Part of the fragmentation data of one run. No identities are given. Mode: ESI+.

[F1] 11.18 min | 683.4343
mz:150.126 int:134
mz:185.151 int:82
mz:206.068 int:79
mz:215.091 int:82
mz:226.955 int:116
mz:243.929 int:88
mz:283.267 int:67
mz:358.188 int:81
mz:384.214 int:75
mz:413.331 int:67
mz:485.293 int:79
mz:597.302 int:66
mz:613.349 int:188
mz:662.455 int:79
mz:679.865 int:103
mz:681.392 int:116
mz:681.437 int:136
mz:683.434 int:1000

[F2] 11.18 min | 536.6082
mz:158.966 int:100
mz:164.109 int:87
mz:166.098 int:93
mz:214.079 int:89
mz:226.994 int:114
mz:265.963 int:319
mz:268.298 int:100
mz:270.307 int:94
mz:284.290 int:102
mz:379.865 int:93
mz:411.205 int:102
mz:413.116 int:93
mz:458.946 int:106
mz:483.694 int:106
mz:495.328 int:110
mz:533.371 int:167
mz:534.379 int:100
mz:536.611 int:1000

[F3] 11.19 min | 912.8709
mz:129.986 int:87
mz:362.924 int:90
mz:385.186 int:77
mz:395.192 int:79
mz:433.317 int:77
mz:448.909 int:76
mz:494.566 int:1000
mz:495.569 int:404
mz:496.583 int:93
mz:497.821 int:81
mz:523.615 int:146
mz:573.766 int:74
mz:605.895 int:103
mz:629.573 int:81
mz:638.292 int:81
mz:882.556 int:76
mz:909.624 int:93
mz:910.606 int:79

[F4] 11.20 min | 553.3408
mz:147.888 int:35
mz:157.104 int:32
mz:213.011 int:32
mz:218.075 int:32
mz:282.309 int:48
mz:338.337 int:32
mz:347.001 int:30
mz:418.872 int:32
mz:441.211 int:136
mz:482.290 int:31
mz:497.278 int:1000
mz:498.283 int:358
mz:499.284 int:31
mz:550.624 int:191
mz:551.353 int:368
mz:551.627 int:122

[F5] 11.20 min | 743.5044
mz:242.086 int:74
mz:299.113 int:82
mz:326.885 int:87
mz:335.108 int:72
mz:430.923 int:77
mz:438.499 int:92
mz:443.187 int:74
mz:467.324 int:74
mz:469.928 int:169
mz:534.416 int:77
mz:605.920 int:110
mz:675.393 int:92
mz:722.667 int:75
mz:741.432 int:72
mz:741.471 int:139
mz:741.517 int:118
mz:741.652 int:128
mz:743.508 int:1000

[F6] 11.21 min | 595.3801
mz:184.888 int:135
mz:226.951 int:98
mz:269.013 int:78
mz:275.209 int:81
mz:315.192 int:76
mz:325.053 int:76
mz:362.924 int:126
mz:488.869 int:79
mz:497.272 int:196
mz:498.281 int:142
mz:524.571 int:78
mz:524.847 int:83
mz:525.290 int:199
mz:525.351 int:93
mz:526.297 int:139
mz:527.397 int:78
mz:552.995 int:81
mz:595.380 int:1000

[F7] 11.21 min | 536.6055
mz:116.106 int:77
mz:142.940 int:78
mz:206.042 int:85
mz:226.947 int:94
mz:251.163 int:101
mz:265.964 int:193
mz:266.954 int:75
mz:275.863 int:78
mz:284.295 int:111
mz:318.788 int:77
mz:340.346 int:87
mz:366.077 int:77
mz:451.231 int:71
mz:532.345 int:77
mz:533.573 int:71
mz:534.238 int:78
mz:534.819 int:92
mz:536.606 int:1000

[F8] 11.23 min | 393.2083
mz:125.104 int:61
mz:125.902 int:39
mz:158.966 int:39
mz:189.017 int:42
mz:189.077 int:37
mz:226.946 int:49
mz:259.162 int:53
mz:303.175 int:36
mz:323.046 int:43
mz:333.242 int:51
mz:364.746 int:48
mz:373.280 int:39
mz:390.171 int:47
mz:390.263 int:65
mz:391.147 int:41
mz:391.197 int:130
mz:391.262 int:35
mz:393.209 int:1000

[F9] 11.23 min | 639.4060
mz:226.949 int:67
mz:265.963 int:74
mz:279.129 int:68
mz:296.208 int:68
mz:323.250 int:67
mz:362.927 int:141
mz:379.915 int:80
mz:396.224 int:70
mz:486.223 int:68
mz:569.312 int:111
mz:569.362 int:105
mz:602.538 int:79
mz:607.379 int:73
mz:632.423 int:74
mz:636.422 int:485
mz:637.429 int:237
mz:637.498 int:71
mz:639.410 int:1000

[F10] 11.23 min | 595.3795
mz:164.918 int:127
mz:188.134 int:74
mz:212.924 int:76
mz:226.950 int:116
mz:282.328 int:73
mz:311.184 int:83
mz:347.173 int:73
mz:362.921 int:182
mz:497.277 int:116
mz:510.571 int:80
mz:525.285 int:240
mz:526.276 int:82
mz:527.301 int:96
mz:549.309 int:74
mz:591.353 int:147
mz:593.428 int:112
mz:593.461 int:77
mz:595.382 int:1000

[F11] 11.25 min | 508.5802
mz:158.966 int:17
mz:216.105 int:20
mz:229.122 int:20
mz:237.148 int:17
mz:254.284 int:20
mz:270.308 int:26
mz:307.034 int:17
mz:320.294 int:17
mz:427.191 int:18
mz:437.231 int:39
mz:438.250 int:30
mz:441.290 int:31
mz:442.306 int:35
mz:469.326 int:67
mz:470.325 int:26
mz:506.411 int:21
mz:506.569 int:32
mz:508.581 int:1000

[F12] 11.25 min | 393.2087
mz:158.961 int:38
mz:167.036 int:41
mz:184.891 int:41
mz:191.940 int:38
mz:226.950 int:32
mz:229.026 int:30
mz:255.996 int:37
mz:256.958 int:35
mz:277.137 int:45
mz:287.119 int:47
mz:351.153 int:38
mz:354.225 int:34
mz:360.743 int:37
mz:373.230 int:30
mz:374.326 int:33
mz:391.209 int:30
mz:393.208 int:1000

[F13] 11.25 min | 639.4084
mz:110.029 int:68
mz:226.949 int:121
mz:265.960 int:89
mz:311.297 int:95
mz:327.246 int:69
mz:362.939 int:103
mz:366.966 int:74
mz:396.226 int:74
mz:438.224 int:91
mz:553.309 int:66
mz:559.421 int:70
mz:569.270 int:83
mz:569.322 int:99
mz:592.293 int:68
mz:636.424 int:473
mz:637.343 int:68
mz:637.429 int:263
mz:639.409 int:1000

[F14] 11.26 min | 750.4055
mz:158.961 int:100
mz:217.118 int:79
mz:227.200 int:118
mz:494.557 int:81
mz:599.405 int:74
mz:683.424 int:91
mz:685.430 int:79
mz:693.356 int:104
mz:695.366 int:110
mz:709.381 int:1000
mz:710.385 int:487
mz:711.382 int:865
mz:712.380 int:353
mz:744.647 int:79
mz:746.839 int:94
mz:747.503 int:84
mz:747.843 int:160
mz:748.853 int:138

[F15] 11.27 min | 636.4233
mz:126.864 int:125
mz:158.963 int:312
mz:226.950 int:597
mz:294.936 int:192
mz:362.928 int:488
mz:363.929 int:144
mz:391.150 int:111
mz:396.216 int:148
mz:430.913 int:510
mz:438.230 int:126
mz:498.897 int:158
mz:533.586 int:119
mz:569.313 int:233
mz:633.416 int:136
mz:634.431 int:123
mz:634.456 int:202
mz:634.715 int:215
mz:636.422 int:1000

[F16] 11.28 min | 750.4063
mz:226.952 int:52
mz:237.114 int:54
mz:252.882 int:43
mz:330.230 int:46
mz:494.564 int:63
mz:653.315 int:49
mz:683.440 int:50
mz:693.350 int:57
mz:694.352 int:61
mz:695.365 int:71
mz:709.379 int:1000
mz:710.383 int:449
mz:711.378 int:634
mz:712.381 int:195
mz:713.400 int:62
mz:746.848 int:140
mz:747.856 int:51
mz:750.398 int:52

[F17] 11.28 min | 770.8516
mz:158.963 int:295
mz:226.951 int:1000
mz:228.956 int:174
mz:272.189 int:154
mz:293.996 int:167
mz:345.181 int:161
mz:362.933 int:193
mz:430.913 int:269
mz:494.565 int:180
mz:498.904 int:161
mz:566.950 int:161
mz:579.339 int:164
mz:634.873 int:364
mz:636.423 int:187
mz:637.428 int:203
mz:702.975 int:161
mz:704.855 int:229
mz:770.855 int:236

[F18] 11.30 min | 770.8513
mz:158.960 int:144
mz:226.951 int:1000
mz:294.935 int:177
mz:355.311 int:174
mz:362.926 int:164
mz:430.911 int:398
mz:498.900 int:197
mz:518.561 int:124
mz:557.839 int:139
mz:566.888 int:291
mz:634.869 int:241
mz:636.431 int:147
mz:637.423 int:142
mz:702.862 int:256
mz:703.474 int:144
mz:767.521 int:137
mz:768.430 int:147
mz:770.848 int:159

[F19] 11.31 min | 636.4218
mz:158.961 int:211
mz:226.950 int:570
mz:245.090 int:113
mz:362.925 int:387
mz:363.150 int:106
mz:364.931 int:102
mz:418.965 int:100
mz:430.910 int:355
mz:467.232 int:113
mz:498.899 int:109
mz:569.309 int:174
mz:633.415 int:143
mz:633.913 int:107
mz:634.403 int:130
mz:634.422 int:198
mz:634.481 int:120
mz:634.735 int:113
mz:636.426 int:1000

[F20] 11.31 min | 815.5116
mz:195.137 int:93
mz:198.084 int:87
mz:226.949 int:84
mz:255.165 int:103
mz:296.166 int:133
mz:311.924 int:80
mz:313.293 int:116
mz:325.328 int:80
mz:333.147 int:89
mz:341.198 int:82
mz:362.911 int:89
mz:405.260 int:98
mz:451.242 int:82
mz:540.899 int:89
mz:637.461 int:105
mz:813.457 int:82
mz:813.810 int:89
mz:815.513 int:1000

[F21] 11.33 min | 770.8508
mz:158.963 int:306
mz:226.949 int:1000
mz:230.138 int:260
mz:265.965 int:291
mz:362.925 int:612
mz:402.943 int:275
mz:494.560 int:362
mz:495.583 int:332
mz:498.900 int:913
mz:566.898 int:525
mz:567.894 int:296
mz:634.397 int:301
mz:634.878 int:326
mz:636.421 int:271
mz:656.572 int:275
mz:702.859 int:403
mz:767.485 int:464
mz:770.847 int:342

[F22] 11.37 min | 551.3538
mz:150.121 int:69
mz:155.062 int:77
mz:168.975 int:91
mz:256.094 int:88
mz:265.269 int:94
mz:287.152 int:72
mz:427.255 int:80
mz:463.240 int:70
mz:464.513 int:73
mz:481.260 int:142
mz:482.272 int:92
mz:489.273 int:80
mz:508.548 int:139
mz:509.538 int:100
mz:534.532 int:67
mz:549.214 int:81
mz:549.246 int:70
mz:551.354 int:1000

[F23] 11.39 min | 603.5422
mz:122.092 int:56
mz:128.952 int:54
mz:158.963 int:62
mz:184.882 int:51
mz:226.957 int:52
mz:313.300 int:61
mz:362.934 int:67
mz:365.220 int:52
mz:401.928 int:59
mz:469.913 int:51
mz:470.352 int:73
mz:599.447 int:52
mz:599.857 int:61
mz:600.417 int:51
mz:601.354 int:109
mz:601.428 int:72
mz:601.632 int:63
mz:603.540 int:1000

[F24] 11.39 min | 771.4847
mz:133.076 int:60
mz:149.096 int:61
mz:158.964 int:60
mz:195.173 int:73
mz:226.949 int:278
mz:227.002 int:60
mz:270.327 int:70
mz:294.941 int:116
mz:323.242 int:71
mz:362.926 int:215
mz:430.913 int:173
mz:498.895 int:178
mz:635.405 int:95
mz:687.476 int:61
mz:702.879 int:67
mz:767.465 int:89
mz:769.595 int:71
mz:771.486 int:1000

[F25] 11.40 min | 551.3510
mz:121.102 int:85
mz:265.961 int:80
mz:268.307 int:147
mz:271.316 int:90
mz:272.084 int:92
mz:293.286 int:88
mz:311.197 int:106
mz:331.181 int:92
mz:350.883 int:88
mz:465.249 int:97
mz:482.259 int:83
mz:503.248 int:144
mz:508.540 int:244
mz:509.542 int:111
mz:534.539 int:81
mz:549.339 int:107
mz:549.412 int:126
mz:551.353 int:1000

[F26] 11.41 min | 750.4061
mz:693.344 int:31
mz:695.342 int:32
mz:709.380 int:1000
mz:710.382 int:406
mz:711.378 int:423
mz:712.382 int:164
mz:713.381 int:32

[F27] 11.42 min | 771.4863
mz:158.963 int:183
mz:226.950 int:1000
mz:237.150 int:100
mz:247.210 int:101
mz:265.966 int:89
mz:362.926 int:221
mz:363.923 int:198
mz:395.966 int:87
mz:430.916 int:393
mz:498.897 int:234
mz:503.422 int:100
mz:565.968 int:96
mz:566.895 int:198
mz:634.876 int:199
mz:702.860 int:121
mz:768.171 int:91
mz:769.532 int:118
mz:771.480 int:960

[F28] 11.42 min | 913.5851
mz:158.968 int:103
mz:217.106 int:146
mz:226.950 int:217
mz:265.963 int:85
mz:397.318 int:77
mz:401.944 int:106
mz:430.908 int:104
mz:436.928 int:77
mz:494.563 int:1000
mz:495.565 int:445
mz:496.570 int:219
mz:551.637 int:87
mz:566.873 int:80
mz:657.347 int:76
mz:659.363 int:79
mz:746.302 int:90
mz:752.524 int:146
mz:913.582 int:820

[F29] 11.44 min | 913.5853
mz:183.060 int:43
mz:222.963 int:40
mz:226.947 int:114
mz:267.200 int:52
mz:362.928 int:57
mz:438.505 int:42
mz:470.925 int:45
mz:494.563 int:1000
mz:495.568 int:233
mz:496.595 int:68
mz:522.586 int:58
mz:631.314 int:45
mz:634.896 int:41
mz:685.366 int:57
mz:686.365 int:52
mz:809.544 int:51
mz:910.696 int:42
mz:913.581 int:792

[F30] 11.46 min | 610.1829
mz:132.986 int:103
mz:216.051 int:108
mz:221.082 int:302
mz:226.945 int:105
mz:267.000 int:217
mz:268.961 int:103
mz:281.056 int:105
mz:285.002 int:107
mz:299.058 int:170
mz:301.060 int:114
mz:355.067 int:1000
mz:356.067 int:525
mz:357.066 int:105
mz:404.911 int:114
mz:477.166 int:110
mz:564.543 int:114
mz:608.660 int:374
mz:610.183 int:669

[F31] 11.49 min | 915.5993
mz:174.997 int:87
mz:209.156 int:85
mz:226.950 int:187
mz:265.955 int:133
mz:362.918 int:169
mz:431.329 int:93
mz:483.268 int:98
mz:494.567 int:1000
mz:494.924 int:85
mz:495.566 int:491
mz:496.574 int:91
mz:498.841 int:81
mz:736.622 int:83
mz:764.551 int:141
mz:827.562 int:83
mz:913.579 int:196
mz:913.631 int:146
mz:915.599 int:315

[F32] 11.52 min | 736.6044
mz:135.001 int:135
mz:142.167 int:98
mz:226.954 int:157
mz:340.279 int:524
mz:341.287 int:142
mz:362.923 int:282
mz:430.915 int:319
mz:494.387 int:102
mz:577.502 int:100
mz:622.495 int:126
mz:634.486 int:222
mz:732.850 int:118
mz:733.471 int:100
mz:733.515 int:120
mz:733.551 int:138
mz:734.566 int:102
mz:735.026 int:109
mz:736.604 int:1000

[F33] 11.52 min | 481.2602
mz:149.016 int:50
mz:167.123 int:65
mz:206.986 int:53
mz:226.949 int:121
mz:248.207 int:46
mz:283.177 int:37
mz:315.139 int:41
mz:413.266 int:38
mz:435.362 int:38
mz:441.298 int:72
mz:442.302 int:85
mz:450.491 int:37
mz:478.279 int:54
mz:478.312 int:44
mz:479.188 int:28
mz:479.239 int:57
mz:479.488 int:46
mz:481.263 int:1000

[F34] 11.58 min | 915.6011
mz:226.953 int:50
mz:300.157 int:31
mz:312.305 int:36
mz:317.287 int:34
mz:481.547 int:41
mz:486.398 int:33
mz:494.567 int:302
mz:495.570 int:145
mz:508.266 int:30
mz:515.314 int:74
mz:578.108 int:33
mz:586.329 int:32
mz:644.871 int:33
mz:659.356 int:35
mz:780.918 int:36
mz:900.670 int:33
mz:913.576 int:49
mz:915.603 int:1000

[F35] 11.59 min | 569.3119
mz:158.964 int:196
mz:226.950 int:397
mz:227.966 int:79
mz:275.086 int:78
mz:294.939 int:138
mz:362.924 int:190
mz:363.928 int:100
mz:372.372 int:83
mz:430.919 int:139
mz:445.163 int:92
mz:465.527 int:97
mz:520.595 int:113
mz:531.533 int:156
mz:566.447 int:104
mz:566.624 int:128
mz:567.403 int:109
mz:567.622 int:160
mz:569.312 int:1000

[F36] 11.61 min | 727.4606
mz:103.985 int:71
mz:173.078 int:65
mz:226.949 int:123
mz:246.070 int:71
mz:248.138 int:71
mz:252.874 int:120
mz:274.075 int:68
mz:424.272 int:78
mz:456.845 int:68
mz:492.397 int:73
mz:594.506 int:142
mz:662.444 int:90
mz:685.437 int:94
mz:693.421 int:73
mz:696.905 int:68
mz:723.514 int:125
mz:725.455 int:103
mz:727.461 int:1000

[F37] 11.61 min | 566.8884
mz:141.166 int:159
mz:158.963 int:437
mz:159.969 int:305
mz:208.214 int:195
mz:226.952 int:1000
mz:265.967 int:156
mz:282.314 int:232
mz:285.295 int:166
mz:294.937 int:404
mz:361.111 int:192
mz:362.930 int:580
mz:363.938 int:162
mz:430.915 int:619
mz:467.204 int:172
mz:562.841 int:152
mz:564.353 int:169
mz:565.331 int:314
mz:565.374 int:169

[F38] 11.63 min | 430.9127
mz:158.962 int:348
mz:165.092 int:56
mz:187.111 int:51
mz:226.951 int:1000
mz:227.955 int:64
mz:259.077 int:57
mz:274.157 int:45
mz:362.943 int:98
mz:365.271 int:58
mz:375.199 int:47
mz:412.680 int:50
mz:415.253 int:92
mz:428.236 int:56
mz:428.278 int:91
mz:429.174 int:82
mz:429.245 int:64
mz:429.316 int:342
mz:429.357 int:116

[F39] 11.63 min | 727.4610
mz:115.944 int:89
mz:162.098 int:76
mz:175.076 int:70
mz:226.947 int:95
mz:252.879 int:62
mz:290.302 int:57
mz:576.922 int:57
mz:586.461 int:61
mz:594.503 int:76
mz:663.426 int:66
mz:685.432 int:114
mz:685.487 int:71
mz:685.673 int:63
mz:686.435 int:114
mz:724.210 int:68
mz:724.496 int:82
mz:725.370 int:70
mz:727.459 int:1000

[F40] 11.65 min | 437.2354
mz:129.983 int:32
mz:146.093 int:36
mz:195.092 int:32
mz:214.259 int:34
mz:231.102 int:41
mz:252.878 int:43
mz:271.149 int:39
mz:279.151 int:36
mz:299.109 int:33
mz:301.102 int:32
mz:301.174 int:32
mz:365.236 int:32
mz:373.256 int:33
mz:388.861 int:41
mz:395.297 int:38
mz:416.967 int:37
mz:435.220 int:49
mz:437.234 int:1000

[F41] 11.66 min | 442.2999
mz:141.127 int:238
mz:189.016 int:254
mz:229.067 int:196
mz:262.137 int:286
mz:315.163 int:185
mz:322.073 int:185
mz:359.179 int:228
mz:371.224 int:206
mz:381.207 int:275
mz:399.229 int:185
mz:401.259 int:270
mz:439.232 int:196
mz:439.501 int:920
mz:440.242 int:169
mz:440.499 int:265
mz:442.297 int:1000

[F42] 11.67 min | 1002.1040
mz:158.968 int:87
mz:226.954 int:208
mz:320.860 int:73
mz:338.197 int:81
mz:362.921 int:77
mz:391.090 int:76
mz:395.238 int:92
mz:456.837 int:71
mz:494.563 int:1000
mz:495.568 int:335
mz:496.558 int:123
mz:660.429 int:74
mz:664.055 int:74
mz:800.541 int:76
mz:889.682 int:73
mz:928.585 int:73
mz:979.415 int:71
mz:998.710 int:117

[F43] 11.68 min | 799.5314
mz:226.949 int:101
mz:294.936 int:47
mz:326.227 int:42
mz:430.912 int:108
mz:497.309 int:234
mz:498.318 int:90
mz:498.898 int:117
mz:516.316 int:37
mz:543.292 int:147
mz:566.878 int:36
mz:634.942 int:41
mz:664.447 int:35
mz:730.892 int:49
mz:756.350 int:42
mz:795.528 int:38
mz:796.572 int:46
mz:796.675 int:43
mz:799.536 int:1000

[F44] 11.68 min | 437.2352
mz:107.068 int:45
mz:184.888 int:48
mz:211.952 int:45
mz:214.250 int:47
mz:216.921 int:49
mz:252.271 int:50
mz:299.202 int:43
mz:340.346 int:46
mz:371.167 int:53
mz:384.385 int:47
mz:394.309 int:49
mz:406.716 int:65
mz:434.287 int:77
mz:435.150 int:43
mz:435.231 int:49
mz:435.290 int:49
mz:435.353 int:46
mz:437.234 int:1000

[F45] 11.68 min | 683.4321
mz:133.081 int:59
mz:142.928 int:61
mz:150.126 int:100
mz:207.029 int:51
mz:221.092 int:57
mz:225.043 int:59
mz:232.985 int:73
mz:285.261 int:61
mz:312.294 int:53
mz:341.009 int:59
mz:362.919 int:52
mz:429.093 int:52
mz:463.322 int:70
mz:613.351 int:65
mz:618.393 int:59
mz:664.445 int:52
mz:680.444 int:74
mz:683.432 int:1000

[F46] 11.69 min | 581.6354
mz:142.935 int:166
mz:158.958 int:117
mz:254.283 int:138
mz:256.269 int:82
mz:278.289 int:87
mz:282.322 int:138
mz:284.297 int:89
mz:315.185 int:99
mz:362.927 int:87
mz:483.228 int:92
mz:492.546 int:124
mz:520.585 int:96
mz:536.577 int:1000
mz:536.642 int:87
mz:537.579 int:555
mz:551.334 int:86
mz:579.352 int:334
mz:579.630 int:183

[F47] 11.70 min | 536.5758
mz:123.123 int:19
mz:183.214 int:20
mz:226.946 int:34
mz:265.963 int:63
mz:270.315 int:28
mz:271.332 int:19
mz:284.291 int:103
mz:285.307 int:27
mz:298.314 int:23
mz:361.794 int:20
mz:458.939 int:32
mz:469.326 int:28
mz:492.542 int:26
mz:494.527 int:26
mz:508.548 int:24
mz:533.320 int:21
mz:534.585 int:33
mz:536.576 int:1000

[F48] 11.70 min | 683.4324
mz:173.083 int:61
mz:203.104 int:70
mz:221.078 int:62
mz:223.008 int:78
mz:226.950 int:102
mz:341.024 int:99
mz:342.026 int:71
mz:356.201 int:62
mz:359.017 int:66
mz:362.403 int:63
mz:362.945 int:63
mz:418.224 int:78
mz:429.082 int:78
mz:613.333 int:162
mz:680.446 int:66
mz:681.400 int:70
mz:681.440 int:90
mz:683.433 int:1000

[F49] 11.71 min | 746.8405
mz:200.950 int:36
mz:227.167 int:39
mz:285.240 int:37
mz:310.853 int:37
mz:321.263 int:37
mz:495.159 int:37
mz:539.902 int:38
mz:594.536 int:39
mz:613.343 int:46
mz:613.539 int:37
mz:635.463 int:47
mz:693.346 int:120
mz:695.426 int:46
mz:709.380 int:1000
mz:710.383 int:311
mz:711.377 int:182
mz:743.601 int:59
mz:746.847 int:127

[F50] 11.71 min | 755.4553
mz:96.038 int:120
mz:158.965 int:101
mz:226.951 int:173
mz:258.166 int:92
mz:441.332 int:92
mz:632.907 int:98
mz:694.666 int:103
mz:695.344 int:163
mz:710.389 int:364
mz:710.466 int:128
mz:711.380 int:1000
mz:711.612 int:144
mz:712.383 int:591
mz:713.384 int:289
mz:719.988 int:99
mz:751.646 int:98
mz:753.409 int:103
mz:755.451 int:493

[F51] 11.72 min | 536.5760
mz:129.987 int:48
mz:197.138 int:18
mz:197.970 int:18
mz:226.952 int:41
mz:236.204 int:17
mz:265.959 int:69
mz:284.290 int:60
mz:285.299 int:28
mz:297.195 int:29
mz:336.932 int:20
mz:354.378 int:18
mz:389.062 int:17
mz:454.126 int:17
mz:494.524 int:18
mz:520.572 int:18
mz:533.535 int:23
mz:534.567 int:40
mz:536.575 int:1000

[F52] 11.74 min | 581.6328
mz:199.068 int:78
mz:243.952 int:83
mz:244.943 int:83
mz:254.280 int:107
mz:282.299 int:101
mz:283.312 int:90
mz:284.295 int:87
mz:365.654 int:78
mz:401.291 int:78
mz:425.004 int:78
mz:427.358 int:87
mz:536.573 int:1000
mz:537.576 int:341
mz:538.578 int:99
mz:550.577 int:80
mz:578.359 int:97
mz:579.354 int:270
mz:579.607 int:147

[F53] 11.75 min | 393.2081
mz:120.987 int:37
mz:121.111 int:42
mz:125.099 int:35
mz:158.965 int:70
mz:181.221 int:40
mz:185.888 int:46
mz:197.075 int:40
mz:226.954 int:56
mz:255.179 int:52
mz:258.074 int:44
mz:284.291 int:60
mz:312.158 int:40
mz:374.315 int:39
mz:390.270 int:41
mz:390.390 int:42
mz:391.048 int:49
mz:391.201 int:43
mz:393.210 int:1000

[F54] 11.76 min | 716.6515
mz:127.010 int:89
mz:158.964 int:97
mz:184.104 int:95
mz:226.955 int:109
mz:236.089 int:101
mz:430.897 int:93
mz:441.271 int:103
mz:447.909 int:101
mz:588.492 int:107
mz:616.518 int:95
mz:646.402 int:103
mz:648.424 int:167
mz:650.432 int:138
mz:691.979 int:117
mz:713.439 int:101
mz:714.446 int:123
mz:714.588 int:99
mz:716.654 int:1000

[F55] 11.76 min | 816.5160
mz:123.102 int:213
mz:173.130 int:205
mz:226.951 int:348
mz:235.157 int:234
mz:265.960 int:213
mz:270.144 int:205
mz:406.376 int:217
mz:430.911 int:238
mz:494.566 int:312
mz:515.898 int:217
mz:690.467 int:230
mz:787.089 int:271
mz:791.394 int:209
mz:812.454 int:209
mz:813.582 int:209
mz:813.634 int:275
mz:814.469 int:262
mz:816.508 int:1000

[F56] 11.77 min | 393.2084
mz:160.082 int:46
mz:226.949 int:43
mz:254.988 int:47
mz:275.113 int:40
mz:284.307 int:45
mz:287.140 int:40
mz:302.728 int:50
mz:349.287 int:57
mz:352.363 int:36
mz:355.234 int:37
mz:390.191 int:36
mz:390.263 int:50
mz:391.200 int:108
mz:391.243 int:51
mz:391.304 int:41
mz:393.208 int:1000

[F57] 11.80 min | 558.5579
mz:109.106 int:95
mz:123.117 int:89
mz:184.893 int:95
mz:216.924 int:95
mz:226.948 int:144
mz:271.896 int:91
mz:352.892 int:103
mz:369.956 int:111
mz:409.216 int:107
mz:419.152 int:101
mz:470.909 int:87
mz:473.240 int:87
mz:510.543 int:144
mz:554.938 int:93
mz:555.264 int:136
mz:555.297 int:146
mz:556.451 int:136
mz:558.555 int:1000

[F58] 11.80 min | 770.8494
mz:90.975 int:136
mz:226.950 int:1000
mz:247.205 int:136
mz:271.073 int:139
mz:294.941 int:292
mz:362.918 int:192
mz:367.338 int:145
mz:430.910 int:206
mz:434.153 int:150
mz:469.929 int:167
mz:498.901 int:423
mz:566.876 int:228
mz:634.405 int:159
mz:634.865 int:248
mz:637.412 int:245
mz:767.654 int:145
mz:768.676 int:156
mz:770.844 int:150

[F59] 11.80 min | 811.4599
mz:160.899 int:146
mz:226.951 int:156
mz:229.064 int:144
mz:243.062 int:126
mz:257.099 int:168
mz:490.396 int:129
mz:494.569 int:136
mz:537.918 int:134
mz:555.224 int:148
mz:556.230 int:158
mz:583.250 int:360
mz:584.258 int:224
mz:746.661 int:175
mz:807.629 int:375
mz:808.636 int:552
mz:809.567 int:250
mz:809.641 int:136
mz:811.461 int:1000

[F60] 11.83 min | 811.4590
mz:219.096 int:86
mz:226.949 int:111
mz:265.963 int:88
mz:273.178 int:140
mz:305.138 int:91
mz:362.922 int:93
mz:401.941 int:85
mz:456.930 int:91
mz:469.923 int:118
mz:555.217 int:213
mz:583.250 int:125
mz:644.960 int:90
mz:730.283 int:98
mz:807.621 int:100
mz:808.518 int:90
mz:808.625 int:216
mz:809.639 int:155
mz:811.461 int:1000

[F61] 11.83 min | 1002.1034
mz:173.075 int:102
mz:226.949 int:472
mz:299.181 int:131
mz:313.018 int:117
mz:353.093 int:99
mz:355.217 int:104
mz:430.920 int:160
mz:494.564 int:1000
mz:495.569 int:196
mz:496.570 int:212
mz:544.340 int:111
mz:566.893 int:102
mz:604.437 int:102
mz:662.439 int:147
mz:667.891 int:102
mz:683.396 int:106
mz:811.466 int:111
mz:998.660 int:242

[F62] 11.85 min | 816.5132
mz:145.108 int:145
mz:153.049 int:148
mz:198.992 int:153
mz:226.867 int:153
mz:262.178 int:123
mz:270.985 int:125
mz:301.181 int:156
mz:325.023 int:123
mz:331.257 int:145
mz:471.281 int:150
mz:503.314 int:150
mz:551.254 int:128
mz:795.001 int:125
mz:812.459 int:354
mz:813.450 int:259
mz:813.662 int:181
mz:814.500 int:228
mz:816.512 int:1000

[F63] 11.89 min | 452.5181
mz:111.083 int:23
mz:188.185 int:20
mz:216.921 int:21
mz:226.952 int:20
mz:240.148 int:23
mz:253.017 int:23
mz:254.273 int:24
mz:293.146 int:21
mz:317.979 int:20
mz:318.906 int:22
mz:333.263 int:25
mz:369.428 int:20
mz:419.744 int:20
mz:449.351 int:20
mz:450.197 int:28
mz:450.241 int:32
mz:450.736 int:22
mz:452.519 int:1000

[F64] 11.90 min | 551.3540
mz:156.070 int:65
mz:171.062 int:68
mz:172.068 int:59
mz:247.119 int:63
mz:254.287 int:71
mz:256.264 int:65
mz:289.166 int:71
mz:455.315 int:64
mz:477.258 int:75
mz:481.259 int:97
mz:481.516 int:75
mz:482.256 int:67
mz:508.543 int:945
mz:508.966 int:69
mz:509.548 int:448
mz:518.348 int:75
mz:548.850 int:82
mz:551.355 int:1000

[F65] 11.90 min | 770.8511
mz:108.079 int:105
mz:226.950 int:1000
mz:285.257 int:121
mz:362.928 int:179
mz:430.907 int:263
mz:523.978 int:105
mz:566.891 int:150
mz:634.875 int:339
mz:637.406 int:181
mz:661.575 int:113
mz:701.401 int:144
mz:702.863 int:216
mz:706.466 int:129
mz:767.619 int:142
mz:767.725 int:113
mz:768.532 int:107
mz:768.676 int:121
mz:770.848 int:107

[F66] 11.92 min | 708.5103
mz:227.005 int:132
mz:380.279 int:99
mz:439.307 int:236
mz:440.315 int:192
mz:495.385 int:1000
mz:496.386 int:225
mz:497.395 int:85
mz:551.462 int:567
mz:552.467 int:226
mz:607.540 int:287
mz:608.538 int:178
mz:638.561 int:85
mz:639.562 int:82
mz:663.615 int:606
mz:664.622 int:207
mz:665.624 int:106
mz:704.983 int:83
mz:706.787 int:79

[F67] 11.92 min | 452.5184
mz:123.145 int:800
mz:159.002 int:782
mz:223.190 int:855
mz:227.003 int:1000
mz:243.989 int:818
mz:248.185 int:891
mz:312.265 int:655
mz:315.258 int:727
mz:376.268 int:836
mz:377.818 int:909
mz:387.220 int:637
mz:410.349 int:727
mz:434.368 int:746
mz:449.393 int:746
mz:450.212 int:709
mz:450.299 int:527
mz:450.415 int:709
mz:450.508 int:637

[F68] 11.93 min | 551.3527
mz:137.128 int:96
mz:175.074 int:107
mz:188.147 int:98
mz:244.001 int:107
mz:271.209 int:107
mz:292.339 int:98
mz:382.242 int:98
mz:429.309 int:100
mz:459.514 int:100
mz:467.308 int:118
mz:481.377 int:200
mz:482.386 int:146
mz:487.127 int:100
mz:508.669 int:1000
mz:509.585 int:144
mz:509.671 int:386
mz:510.012 int:111
mz:548.989 int:159

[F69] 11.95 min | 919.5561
mz:159.041 int:100
mz:257.224 int:1000
mz:257.266 int:54
mz:258.228 int:144
mz:259.204 int:180
mz:259.245 int:159
mz:259.272 int:53
mz:261.258 int:98
mz:285.292 int:56
mz:360.374 int:58
mz:565.535 int:71
mz:603.589 int:54
mz:636.613 int:58
mz:650.750 int:78
mz:699.695 int:54
mz:832.961 int:65
mz:917.051 int:61
mz:918.019 int:61

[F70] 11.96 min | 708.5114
mz:383.326 int:35
mz:439.417 int:192
mz:440.417 int:54
mz:495.507 int:696
mz:496.511 int:259
mz:497.516 int:38
mz:551.597 int:401
mz:552.601 int:169
mz:607.687 int:179
mz:608.694 int:68
mz:663.778 int:1000
mz:664.781 int:552
mz:665.783 int:127

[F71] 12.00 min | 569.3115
mz:117.148 int:152
mz:159.039 int:260
mz:175.193 int:137
mz:227.061 int:1000
mz:244.260 int:137
mz:266.099 int:215
mz:295.079 int:137
mz:307.310 int:140
mz:363.102 int:481
mz:364.107 int:155
mz:431.122 int:194
mz:492.800 int:161
mz:501.687 int:164
mz:510.817 int:140
mz:520.831 int:140
mz:522.923 int:146
mz:530.777 int:176
mz:566.882 int:149

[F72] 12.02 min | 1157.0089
mz:227.059 int:68
mz:363.103 int:58
mz:431.122 int:66
mz:491.523 int:34
mz:492.601 int:36
mz:494.807 int:1000
mz:495.039 int:36
mz:495.812 int:412
mz:496.812 int:49
mz:567.167 int:55
mz:645.218 int:36
mz:685.770 int:75
mz:686.766 int:44
mz:743.762 int:34
mz:829.122 int:36
mz:896.129 int:34
mz:1044.963 int:35
mz:1093.865 int:46

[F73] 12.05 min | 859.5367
mz:191.247 int:186
mz:200.186 int:198
mz:201.171 int:1000
mz:201.205 int:203
mz:244.057 int:198
mz:266.093 int:198
mz:313.150 int:190
mz:314.314 int:169
mz:494.820 int:186
mz:499.142 int:190
mz:503.555 int:169
mz:514.695 int:241
mz:579.637 int:186
mz:610.808 int:194
mz:685.767 int:325
mz:791.878 int:203
mz:796.023 int:245
mz:857.907 int:182

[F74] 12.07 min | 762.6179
mz:151.180 int:612
mz:288.148 int:531
mz:438.526 int:510
mz:548.687 int:745
mz:562.713 int:612
mz:590.753 int:510
mz:620.790 int:745
mz:623.688 int:510
mz:632.788 int:633
mz:650.780 int:490
mz:685.769 int:715
mz:686.762 int:612
mz:687.750 int:490
mz:730.873 int:541
mz:746.981 int:612
mz:759.808 int:1000
mz:759.991 int:725
mz:760.325 int:531

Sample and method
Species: Cyanobacteria
MS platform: maXis
Preparation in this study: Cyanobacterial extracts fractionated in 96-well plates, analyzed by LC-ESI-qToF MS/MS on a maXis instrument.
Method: LC-ESI-qToF MS/MS, maXis
Study: Cyanobacteria
